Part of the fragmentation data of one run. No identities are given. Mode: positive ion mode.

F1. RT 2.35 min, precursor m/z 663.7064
- top (above 70% of base peak): 607.292
- high (30-70%): 551.284
- mid (10-30%): 495.241; 496.177; 552.250; 608.359
- low (below 10%): 549.311; 551.636; 553.269; 599.780; 617.011; 625.024; 626.087; 626.885; 628.799; 636.184; 638.085; 643.935; 645.011; 646.151; 646.920; 662.181

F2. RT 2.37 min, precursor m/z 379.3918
- top (above 70% of base peak): 334.178
- high (30-70%): 171.051; 195.146; 322.397; 332.130; 333.228; 334.799; 335.119; 338.072
- mid (10-30%): 119.071; 252.085; 253.267; 278.928; 283.987; 317.921; 342.058; 342.230; 352.185; 359.720; 360.056; 361.654; 363.318

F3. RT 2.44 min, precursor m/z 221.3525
- top (above 70% of base peak): 159.088; 201.112; 203.142
- high (30-70%): 177.084; 197.037; 203.897; 207.959; 212.897
- mid (10-30%): 121.145; 135.053; 151.113; 161.022; 165.177; 173.013; 204.990
- low (below 10%): 164.982; 192.990

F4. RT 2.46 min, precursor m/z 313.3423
- top (above 70% of base peak): 145.043; 281.094; 282.105; 298.036
- high (30-70%): 109.127; 181.023; 239.087; 239.235; 253.091; 257.116; 267.967; 268.992; 293.922; 295.023; 299.945
- mid (10-30%): 123.132; 135.022; 139.110; 151.115; 221.084; 277.116; 289.819

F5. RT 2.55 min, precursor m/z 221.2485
- top (above 70% of base peak): 155.991; 201.035; 205.087
- high (30-70%): 109.052; 145.022; 151.062; 201.928; 203.022
- mid (10-30%): 120.051; 135.989; 137.116; 151.200; 159.178; 161.021; 163.068; 173.147; 174.115; 185.177

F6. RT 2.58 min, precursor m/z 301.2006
- top (above 70% of base peak): 241.082
- high (30-70%): 165.030; 269.059
- mid (10-30%): 209.052; 227.109; 242.107; 270.059; 279.987; 283.082
- low (below 10%): 135.043; 151.045; 179.016; 186.948; 226.067; 237.006; 254.034; 254.995; 268.118; 278.990; 281.042; 284.073; 298.978

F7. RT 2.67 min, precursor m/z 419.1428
- top (above 70% of base peak): 221.014
- mid (10-30%): 222.031; 401.225
- low (below 10%): 399.909; 402.121

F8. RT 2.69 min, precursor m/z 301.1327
- top (above 70% of base peak): 281.121; 283.012
- high (30-70%): 241.067; 269.068; 278.772; 282.031
- mid (10-30%): 119.997; 123.093; 159.056; 165.004; 166.022; 185.991; 190.101; 224.102; 252.081; 254.068; 255.026; 264.940; 270.074; 276.882; 279.952; 283.997

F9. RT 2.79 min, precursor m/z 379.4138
- top (above 70% of base peak): 334.101; 361.220
- high (30-70%): 136.054; 146.022; 195.112; 231.178; 295.301; 309.318; 338.916; 339.743; 341.866; 344.067; 356.257; 359.254; 360.018; 360.930; 362.111; 362.917
- mid (10-30%): 159.131; 257.084; 283.113; 325.084

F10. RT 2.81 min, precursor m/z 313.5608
- top (above 70% of base peak): 145.036; 221.150; 269.152; 295.015; 296.069
- high (30-70%): 109.058; 114.081; 133.082; 145.961; 151.101; 161.959; 207.053; 233.085; 250.981; 257.255; 276.016; 283.286; 289.054; 293.839; 293.980; 297.982
- mid (10-30%): 103.059

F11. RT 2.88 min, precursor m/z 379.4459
- top (above 70% of base peak): 361.071
- high (30-70%): 133.087; 214.063; 239.159; 295.212; 334.063; 361.973
- mid (10-30%): 199.158; 251.040; 251.991; 281.264; 291.147; 304.928; 306.053; 315.011; 318.017; 326.085; 331.991; 337.113; 348.889; 363.347; 367.148

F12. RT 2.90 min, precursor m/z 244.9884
- top (above 70% of base peak): 120.078
- high (30-70%): 217.040
- mid (10-30%): 131.006; 160.967; 166.054; 172.022; 183.078; 185.093; 188.898; 190.028; 201.055; 215.034; 224.950; 229.022
- low (below 10%): 110.022; 147.178; 164.964; 179.865; 200.085; 207.053; 227.022; 241.147

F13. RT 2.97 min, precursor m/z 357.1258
- top (above 70% of base peak): 133.085; 145.086
- high (30-70%): 163.010; 189.081; 207.055; 251.092; 269.098; 313.126; 337.155
- mid (10-30%): 101.024; 171.078; 176.988; 195.047; 195.990; 197.106; 265.060; 308.103; 317.072; 327.130; 338.202; 339.272; 354.961

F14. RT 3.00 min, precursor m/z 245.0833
- top (above 70% of base peak): 120.035
- high (30-70%): 182.996; 217.041
- mid (10-30%): 131.077; 185.066; 186.178; 197.097; 199.957; 200.183; 215.079; 224.985; 225.199
- low (below 10%): 125.147; 154.077; 163.053; 180.866; 184.018; 187.209; 211.053; 222.871; 226.085; 226.934

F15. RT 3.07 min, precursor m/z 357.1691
- top (above 70% of base peak): 133.082; 145.051
- high (30-70%): 207.112; 251.085; 313.173; 339.107
- mid (10-30%): 119.040; 126.991; 171.051; 177.047; 189.029; 194.980; 263.056; 269.174; 283.195; 311.071; 312.964; 337.122; 338.199; 340.119; 341.332
- low (below 10%): 265.236

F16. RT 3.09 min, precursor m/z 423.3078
- top (above 70% of base peak): 404.009
- high (30-70%): 376.057; 405.063; 406.105
- mid (10-30%): 239.105; 273.169; 279.010; 347.105; 350.040; 360.103; 360.942; 362.057; 362.978; 365.140; 377.039; 386.112; 386.940; 393.028; 393.986
- low (below 10%): 307.158; 395.298; 400.928

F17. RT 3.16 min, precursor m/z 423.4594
- top (above 70% of base peak): 404.122
- high (30-70%): 405.219
- mid (10-30%): 237.016; 237.943; 240.034; 244.116; 261.991; 305.809; 332.071; 336.103; 359.977; 361.127; 374.036; 377.044; 378.044; 379.153; 386.011; 392.740; 393.165; 404.747; 405.941; 407.088

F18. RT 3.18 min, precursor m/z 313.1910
- top (above 70% of base peak): 145.027; 177.026
- high (30-70%): 133.088; 188.024
- mid (10-30%): 109.051; 189.015; 207.025; 237.914; 251.055; 255.159; 255.918; 257.304; 288.955; 293.196; 293.990; 295.177
- low (below 10%): 150.057; 151.038; 162.996; 223.022; 252.946; 297.048

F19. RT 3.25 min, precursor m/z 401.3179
- top (above 70% of base peak): 133.048; 145.065
- high (30-70%): 177.036; 195.025; 207.072; 251.095; 295.126; 313.131; 357.227
- mid (10-30%): 163.070; 189.007; 215.134; 239.133; 259.093; 295.997; 321.140; 329.679; 339.163; 358.228; 371.997; 381.868; 383.030

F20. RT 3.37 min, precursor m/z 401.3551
- top (above 70% of base peak): 133.045
- high (30-70%): 145.061; 189.081; 195.053; 207.076; 251.047; 295.126; 313.093; 357.136
- mid (10-30%): 163.012; 171.047; 177.065; 215.058; 239.096; 314.128; 383.110
- low (below 10%): 225.108; 252.012; 269.050; 296.078; 339.157; 371.827

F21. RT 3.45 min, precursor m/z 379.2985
- top (above 70% of base peak): 360.022
- high (30-70%): 167.078; 193.980; 195.075; 244.234; 287.085; 295.024; 314.953; 361.181
- mid (10-30%): 149.176; 213.120; 253.075; 287.956; 304.007; 318.147; 318.900; 329.981; 334.193; 335.200; 343.066; 359.072; 360.930

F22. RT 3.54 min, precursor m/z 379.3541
- top (above 70% of base peak): 294.001; 360.097
- high (30-70%): 123.088; 287.012; 295.145; 322.953; 325.909; 353.147
- mid (10-30%): 194.981; 197.019; 206.209; 255.885; 265.990; 268.056; 271.179; 280.093; 301.990; 334.033; 343.039; 344.078; 355.150; 361.013

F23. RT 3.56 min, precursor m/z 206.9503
- top (above 70% of base peak): 204.804
- high (30-70%): 171.022; 187.027; 189.078
- mid (10-30%): 188.103

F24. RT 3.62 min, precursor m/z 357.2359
- top (above 70% of base peak): 133.068
- high (30-70%): 145.084; 207.053; 251.053
- mid (10-30%): 163.051; 177.052; 189.012; 195.044; 269.145; 295.053; 313.161
- low (below 10%): 161.035; 171.058; 195.192; 215.036; 225.207; 283.027; 296.020; 309.022; 337.082; 338.087; 339.133

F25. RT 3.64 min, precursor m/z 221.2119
- top (above 70% of base peak): 151.014; 193.092
- high (30-70%): 159.031; 163.056; 201.029
- mid (10-30%): 148.959; 189.041; 203.834; 209.143; 211.116
- low (below 10%): 161.147; 179.021; 184.871; 203.147

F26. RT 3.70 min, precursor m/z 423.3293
- top (above 70% of base peak): 379.099
- high (30-70%): 281.054; 361.139; 375.974; 404.235; 405.172
- mid (10-30%): 213.084; 221.007; 239.116; 240.084; 273.052; 292.147; 308.303; 309.834; 319.147; 320.180; 322.053; 349.975; 356.022; 377.150; 382.772; 407.084

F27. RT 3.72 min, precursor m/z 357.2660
- top (above 70% of base peak): 133.060
- high (30-70%): 145.054; 177.092; 251.100
- mid (10-30%): 163.112; 188.991; 195.093; 207.087; 215.111; 269.095; 295.080; 313.120; 339.094
- low (below 10%): 101.033; 126.996; 170.955; 175.024; 239.015; 239.263; 270.069; 328.093; 340.060

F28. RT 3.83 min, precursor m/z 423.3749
- top (above 70% of base peak): 379.282
- high (30-70%): 217.117; 239.929; 256.148; 261.147; 315.897; 332.305; 335.004; 403.803; 404.246
- mid (10-30%): 270.709; 272.959; 307.897; 380.228; 384.053; 388.084; 391.959; 404.803; 405.266; 406.048; 407.209; 417.491

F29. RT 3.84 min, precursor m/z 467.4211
- top (above 70% of base peak): 423.202; 447.236; 448.197
- high (30-70%): 405.153; 424.236; 446.194; 449.269
- mid (10-30%): 305.366; 326.853; 346.027; 361.227; 403.225; 406.137; 415.022; 422.002; 434.085; 436.489; 449.785; 450.025; 450.760
- low (below 10%): 219.040; 338.397

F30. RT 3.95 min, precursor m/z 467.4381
- top (above 70% of base peak): 423.153
- high (30-70%): 386.897
- mid (10-30%): 184.897; 215.002; 257.209; 361.206; 424.142; 426.983; 430.990; 448.341; 449.234; 450.241; 450.494
- low (below 10%): 273.115; 317.016; 322.991; 334.992; 379.157; 380.271; 405.102; 423.384; 448.090

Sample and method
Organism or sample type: Fungi
Acquired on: amaZon X
Preparation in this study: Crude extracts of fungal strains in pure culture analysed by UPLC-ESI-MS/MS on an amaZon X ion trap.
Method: UPLC-ESI-MS/MS, amaZon X
Material: crude extract of pure fungal culture
Setting: root endosphere isolate
Project: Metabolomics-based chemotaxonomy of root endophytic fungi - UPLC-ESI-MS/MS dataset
